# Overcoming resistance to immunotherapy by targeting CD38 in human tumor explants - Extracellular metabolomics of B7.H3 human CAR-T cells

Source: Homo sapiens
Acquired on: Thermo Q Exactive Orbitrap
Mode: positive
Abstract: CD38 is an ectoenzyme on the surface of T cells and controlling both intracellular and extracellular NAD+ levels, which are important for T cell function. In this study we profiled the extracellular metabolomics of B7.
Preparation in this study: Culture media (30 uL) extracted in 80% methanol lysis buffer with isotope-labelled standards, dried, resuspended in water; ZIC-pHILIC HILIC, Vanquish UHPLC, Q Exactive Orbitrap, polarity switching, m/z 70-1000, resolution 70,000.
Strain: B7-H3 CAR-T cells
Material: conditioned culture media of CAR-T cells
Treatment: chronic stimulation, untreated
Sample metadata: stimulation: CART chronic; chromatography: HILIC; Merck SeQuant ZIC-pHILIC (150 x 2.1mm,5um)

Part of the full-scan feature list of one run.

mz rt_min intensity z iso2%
86.096 8.56 4.0e6 - -
239.139 8.56 3.3e6 1 -
114.066 8.56 2.9e6 - -
241.130 8.56 2.8e6 1 -
282.118 8.57 3.9e7 1 2
264.108 8.57 2.1e7 1 1
342.120 8.57 7.1e6 1 -
203.053 8.57 5.5e6 - -
246.097 8.57 3.0e6 1 -
391.102 8.59 4.1e6 - -
307.026 8.59 3.9e6 - -
205.118 8.59 3.7e6 1 -
187.108 8.59 2.9e6 1 -
302.071 8.61 1.7e7 1 4
301.075 8.61 4.0e6 - -
116.071 8.63 3.2e7 1 -
118.086 8.63 2.5e7 - -
114.066 8.63 5.3e6 - -
162.113 8.63 5.3e6 - -
150.058 8.63 4.4e6 - -
309.127 8.63 3.7e6 - -
112.087 8.63 3.0e6 - -
166.086 8.63 2.9e6 - -
386.146 8.65 1.7e7 1 -
385.150 8.65 4.2e6 - -
294.118 8.67 9.4e6 1 2
276.108 8.69 3.4e6 1 -
713.067 8.79 2.1e7 1 79
711.070 8.79 1.7e7 1 -
198.097 8.79 9.3e6 - -
717.061 8.79 8.9e6 1 46
709.073 8.79 8.5e6 1 -
116.071 8.79 6.1e6 - -
180.087 8.79 5.9e6 1 -
499.057 8.79 5.6e6 - -
338.050 8.79 5.0e6 - -
444.057 8.79 4.7e6 - -
497.060 8.79 4.4e6 - -
158.118 8.79 4.1e6 - -
264.054 8.79 4.1e6 - -
448.051 8.79 3.6e6 - -
144.066 8.79 3.0e6 - -
203.053 8.80 8.3e6 1 -
446.054 8.80 5.5e6 - -
162.076 8.80 4.9e6 - -
501.055 8.80 4.2e6 - -
310.113 8.82 3.4e6 1 -
282.064 8.82 3.3e6 - -
104.107 8.84 2.7e8 - -
102.055 8.84 2.8e7 1 -
86.060 8.84 1.8e7 - -
74.060 8.84 1.6e7 1 -
114.055 8.84 1.0e7 - -
340.047 8.84 4.6e6 - -
336.053 8.84 2.9e6 - -
156.077 8.86 1.0e9 1 -
120.066 8.86 1.9e8 1 -
110.071 8.86 1.7e8 1 -
165.088 8.86 7.9e7 - -
118.079 8.86 1.5e7 - -
446.160 8.86 9.1e6 1 -
125.076 8.86 7.9e6 - -
130.050 8.86 7.7e6 - -
132.071 8.86 5.8e6 - -
132.082 8.86 4.7e6 - -
134.081 8.86 4.4e6 - -
164.085 8.86 3.8e6 - -
258.110 8.88 5.3e8 1 1
86.060 8.88 2.6e7 - -
178.059 8.88 1.2e7 1 -
129.066 8.88 1.2e7 - -
133.074 8.88 8.5e6 1 -
146.081 8.88 4.6e6 - -
132.066 8.90 7.2e8 1 1
157.074 8.90 8.6e6 1 -
104.103 8.90 6.4e6 - -
132.077 8.92 7.9e8 1 -
133.080 8.92 3.3e7 1 -
292.156 8.92 9.7e6 1 -
156.082 8.92 3.9e6 - -
111.055 8.92 3.8e6 - -
336.088 8.92 3.1e6 - -
104.107 8.94 1.1e9 1 -
105.110 8.94 7.1e7 1 -
441.163 8.94 1.6e7 1 6
156.072 8.94 4.0e6 - -
280.092 8.94 3.0e6 - -
265.112 8.96 5.9e7 1 4
122.071 8.96 1.5e7 1 -
114.066 8.96 6.2e6 - -
132.061 9.00 4.0e6 - -
500.179 9.00 3.3e6 1 -
90.055 9.01 5.1e7 1 -
132.062 9.01 4.0e6 - -
129.066 9.03 7.1e7 1 1
164.092 9.03 5.9e6 1 16
83.060 9.03 3.8e6 - -
217.130 9.05 1.1e7 1 -
144.048 9.05 6.8e6 - -
291.119 9.05 3.9e6 1 -
94.062 9.05 3.1e6 - -
309.129 9.07 3.7e7 1 2
132.102 9.07 8.0e6 1 -
176.092 9.09 3.1e7 1 -
229.130 9.09 1.4e7 1 -
390.106 9.09 1.1e7 - -
319.039 9.09 3.9e6 - -
313.052 9.09 2.9e6 1 -
759.215 9.09 2.8e6 1 13
391.102 9.11 4.1e7 1 3
407.076 9.11 6.9e6 1 8
297.057 9.13 4.1e7 1 8
203.053 9.13 2.3e7 1 -
386.146 9.13 1.9e7 1 3
307.026 9.13 8.0e6 1 3
385.150 9.13 5.1e6 - -
234.077 9.13 3.3e6 - -
284.080 9.13 3.3e6 1 -
302.071 9.13 3.0e6 - -
122.071 9.19 1.3e7 - -
144.048 9.19 5.9e6 - -
84.044 9.21 3.8e7 - -
146.093 9.21 3.0e7 1 -
229.118 9.22 4.0e7 1 1
169.058 9.22 3.9e7 1 -
151.048 9.22 5.2e6 - -
152.032 9.22 3.7e6 - -
185.032 9.22 3.5e6 - -
147.070 9.24 8.5e6 - -
130.045 9.28 7.8e6 - -
147.081 9.28 7.0e6 - -
130.054 9.28 6.8e6 - -
177.124 9.28 3.1e6 - -
171.077 9.30 2.6e7 1 -
101.071 9.30 1.8e7 1 -
147.077 9.32 1.3e9 1 1
130.050 9.32 1.2e9 1 1
148.080 9.32 7.8e7 1 -
84.044 9.32 6.6e7 1 -
102.055 9.32 5.2e6 1 -
146.082 9.32 4.0e6 - -
131.047 9.32 3.9e6 - -
148.074 9.34 1.1e7 - -
190.119 9.34 3.4e6 - -
87.055 9.40 6.2e6 1 -
122.071 9.42 7.4e6 - -
126.022 9.42 4.4e6 - -
116.034 9.43 9.3e6 1 -
268.103 9.43 4.6e6 - -
250.092 9.43 3.5e6 1 -
133.061 9.45 1.5e8 1 1
87.055 9.47 1.2e7 1 -
128.071 9.47 3.7e6 - -
131.054 9.49 1.5e7 - -
423.111 9.49 6.2e6 1 3
90.055 9.49 5.3e6 - -
155.043 9.51 1.5e7 1 -
114.091 9.51 3.4e6 - -
162.076 9.53 4.7e6 - -
227.114 9.59 3.6e7 1 -
104.071 9.59 6.4e6 1 -
87.055 9.59 3.3e6 - -
203.114 9.63 2.7e7 1 -
114.091 9.65 4.6e6 1 -
106.050 9.67 4.0e7 - -
162.076 9.67 1.3e7 1 -
144.066 9.67 3.1e6 1 -
83.060 9.70 3.6e6 - -
132.102 9.72 1.7e7 1 -
110.071 9.72 1.0e7 1 -
88.039 9.72 5.4e6 1 -
114.092 9.72 4.6e6 - -
106.050 9.74 7.8e7 1 -
118.061 9.74 1.1e7 1 -
76.039 9.74 8.4e6 1 -
175.072 9.74 6.7e6 1 -
132.066 9.74 3.8e6 - -
242.077 9.78 6.0e7 1 1
212.095 9.78 5.5e7 1 4
88.039 9.78 5.2e6 1 -
247.140 9.78 5.0e6 1 -
291.119 9.80 4.5e6 1 -
148.054 9.82 3.1e6 - -
148.056 9.84 3.5e6 - -
164.074 9.86 3.5e6 1 -
192.025 9.86 2.9e6 - -
148.061 9.88 5.2e8 1 1
149.064 9.88 3.0e7 1 1
102.055 9.88 2.0e7 1 -
154.074 9.88 1.1e7 - -
136.064 9.88 2.9e6 - -
184.074 9.90 5.4e7 1 1
84.045 9.90 2.5e7 1 -
198.085 9.90 9.0e6 1 -
176.103 9.92 8.0e7 1 1
159.077 9.92 6.7e7 1 1
113.071 9.92 4.1e6 1 -
104.107 9.95 1.0e7 - -
106.050 9.95 5.7e6 - -
116.071 9.95 3.6e6 - -
162.076 10.05 1.0e7 1 -
220.082 10.05 7.8e6 1 -
144.066 10.05 3.6e6 1 -
134.045 10.07 5.2e7 1 1
199.044 10.07 8.0e6 1 -
88.039 10.07 7.8e6 1 -
116.034 10.07 3.9e6 1 -
139.055 10.07 3.0e6 - -
277.151 10.15 6.6e6 1 -
310.113 10.20 8.1e6 1 -
166.071 10.24 2.5e8 1 -
276.119 10.28 3.0e7 1 2
120.066 10.30 8.5e6 1 -
205.082 10.34 3.7e6 1 -
168.075 10.34 2.8e6 1 -
291.640 10.40 4.0e6 - -
176.067 10.40 3.6e6 1 -
210.061 10.47 3.1e6 1 14
230.066 10.49 1.0e7 1 -
114.091 10.49 3.6e6 - -
171.113 10.51 3.9e6 - -
278.987 10.55 3.0e6 1 14
296.098 10.55 2.9e6 1 -
241.031 10.57 3.1e8 1 9
263.013 10.57 1.9e7 1 9
235.093 10.57 5.5e6 1 -
249.045 10.59 7.1e6 - -
114.091 10.59 3.6e6 - -
260.076 10.65 3.2e6 1 -
416.861 10.74 6.6e6 1 2
247.140 10.78 8.4e6 1 1
218.125 10.78 3.4e6 1 -
319.161 11.07 1.0e7 1 3
441.146 11.09 8.6e6 1 -
337.172 11.11 6.1e8 1 2
335.156 11.11 4.7e6 1 79
132.102 11.19 7.9e6 - -
175.144 11.21 1.8e7 1 -
291.130 11.28 3.3e6 1 -
233.124 11.32 2.1e7 1 1
203.150 11.34 6.9e7 1 -
156.077 11.42 5.9e6 1 -
430.099 11.46 4.4e6 1 9
277.103 11.54 8.1e6 1 1
177.087 11.54 5.5e6 - -
370.074 11.55 5.2e6 1 10
442.147 11.57 4.8e6 1 3
177.087 11.61 6.2e6 1 -
304.162 11.65 1.3e7 1 1
205.155 11.71 5.8e6 1 -
309.166 11.77 2.1e7 1 2
189.160 12.15 1.3e7 1 -
133.097 12.52 6.7e7 1 1
116.071 12.52 6.6e7 1 -
115.087 12.52 2.0e7 1 -
134.101 12.52 3.7e6 1 -
70.065 12.52 2.8e6 1 -
117.074 12.56 4.2e6 1 -
130.098 12.62 2.9e6 - -
161.129 12.83 2.5e7 1 1
130.086 12.83 2.8e6 1 -
171.113 13.11 3.2e6 - -
177.087 13.21 1.3e7 - -
177.087 13.31 1.9e7 1 1
156.077 13.31 5.0e6 1 -
118.086 13.31 4.1e6 - -
246.181 13.43 3.1e6 1 -
131.090 13.50 9.2e6 1 -
137.104 13.50 5.1e6 - -
358.201 13.52 5.4e6 1 2
147.113 13.56 2.6e8 1 -
130.086 13.56 1.5e8 1 -
148.116 13.56 1.8e7 1 -
131.090 13.56 9.1e6 1 7
191.077 13.56 3.7e6 1 -
212.095 13.58 2.5e7 1 -
155.127 13.58 1.2e7 - -
84.081 13.58 9.2e6 1 -
129.102 13.58 7.2e6 - -
137.104 13.58 5.7e6 - -
169.095 13.58 2.8e6 1 -
128.071 13.70 3.2e6 - -
132.102 13.72 5.0e6 - -
116.071 13.87 6.0e6 - -
175.109 13.91 3.9e6 - -
371.212 13.93 6.5e6 - -
197.101 13.97 6.7e6 1 -
175.119 14.03 1.5e9 1 -
349.231 14.05 3.2e7 1 -
158.093 14.05 1.5e7 - -
116.071 14.05 1.1e7 - -
219.109 14.05 7.9e6 1 -
175.127 14.08 1.1e7 - -
130.098 14.10 1.6e7 1 -
175.112 14.10 1.2e7 - -
177.122 14.10 5.3e6 - -
523.343 14.10 5.1e6 - -
175.180 14.10 3.3e6 - -
176.116 14.12 2.0e7 1 -
185.127 14.12 1.4e7 - -
127.098 14.12 7.3e6 - -
386.207 14.12 5.1e6 1 -
175.125 14.14 7.2e6 - -
175.113 14.18 6.2e6 - -
116.071 14.35 3.9e6 - -
189.135 14.49 2.4e7 1 -
118.086 14.92 5.4e6 - -
171.113 14.92 3.1e6 - -
156.077 15.29 3.6e6 1 -
171.113 15.29 3.2e6 - -
172.133 15.29 2.9e6 - -
175.119 15.37 5.1e7 - -
171.113 15.51 3.1e6 - -
171.113 15.71 3.4e6 - -
175.119 15.83 3.6e7 - -
171.113 16.05 3.1e6 - -
132.102 16.32 7.7e6 - -
171.113 16.82 3.0e6 - -
290.123 16.84 2.9e6 1 -
175.119 17.02 1.9e7 - -
132.102 17.02 6.8e6 - -
175.119 17.19 1.8e7 - -
165.087 17.23 6.0e6 - -
128.954 17.23 3.4e6 - -
175.119 17.29 1.8e7 - -
165.087 17.45 1.1e7 1 1
128.948 17.66 4.7e6 - -
128.949 17.66 2.9e6 - -
252.928 17.68 1.4e7 - -
296.918 17.68 1.0e7 1 -
548.866 17.68 7.0e6 1 -
380.900 17.68 6.5e6 - -
358.893 17.72 1.1e7 - -
716.830 17.72 7.2e6 1 6
130.958 17.72 4.6e6 - -
884.794 17.72 4.3e6 1 -
242.284 17.72 3.4e6 1 -
168.946 17.74 7.9e7 - -
318.900 17.74 2.8e7 - -
402.882 17.74 2.7e7 - -
486.865 17.74 1.4e7 - -
632.847 17.74 8.6e6 - -
526.884 17.74 6.9e6 1 -
822.794 17.74 6.5e6 1 -
800.812 17.74 5.4e6 - -
212.936 17.74 4.0e6 - -
464.883 17.76 9.7e6 - -
420.867 17.76 6.2e6 - -
698.793 17.78 8.6e6 1 5
235.921 17.78 5.7e6 - -
844.775 17.78 3.2e6 1 -
782.775 17.80 5.9e6 1 6
906.777 17.80 5.1e6 1 -
826.740 17.80 3.1e6 - -
128.954 17.82 7.1e8 1 -
380.874 17.82 8.7e7 1 -
446.846 17.82 6.4e7 1 -
486.839 17.82 3.5e7 1 3
208.939 17.82 1.7e7 1 -
508.847 17.82 1.5e7 - -
530.829 17.82 1.3e7 - -
314.903 17.82 1.2e7 1 -
592.829 17.82 1.2e7 - -
592.803 17.82 1.1e7 1 7
654.830 17.82 1.1e7 1 -
636.793 17.82 1.1e7 1 -
676.811 17.82 1.1e7 1 -
658.775 17.82 9.7e6 1 6
738.812 17.82 7.4e6 1 -
804.758 17.82 5.0e6 - -
760.793 17.82 4.6e6 - -
354.895 17.82 3.9e6 - -
234.918 17.84 2.3e8 - -
274.910 17.84 2.2e8 1 1
340.882 17.84 1.4e8 1 2
552.811 17.84 3.2e7 1 3
424.864 17.84 2.6e7 - -
570.847 17.84 1.3e7 - -
614.811 17.84 1.1e7 1 -
720.775 17.84 5.5e6 1 -
764.738 17.84 4.1e6 1 -
698.766 17.84 3.8e6 1 -
398.885 17.84 3.3e6 - -
742.757 17.84 3.0e6 1 -
236.922 17.84 2.9e6 - -
128.949 17.93 4.9e6 - -
130.958 17.93 4.0e6 - -
356.856 18.10 1.3e7 1 6
396.848 18.10 8.5e6 1 7
462.821 18.10 4.5e6 1 9
250.892 18.12 3.1e7 1 8
290.884 18.12 2.5e7 1 6
334.874 18.12 3.9e6 1 7
144.928 18.14 1.1e8 1 8
184.920 18.14 1.3e7 - -
372.830 18.16 5.4e6 1 15
412.822 18.16 3.5e6 1 12
78.956 18.18 8.0e6 - -
94.930 18.18 4.9e6 - -
266.866 18.20 1.6e7 1 14
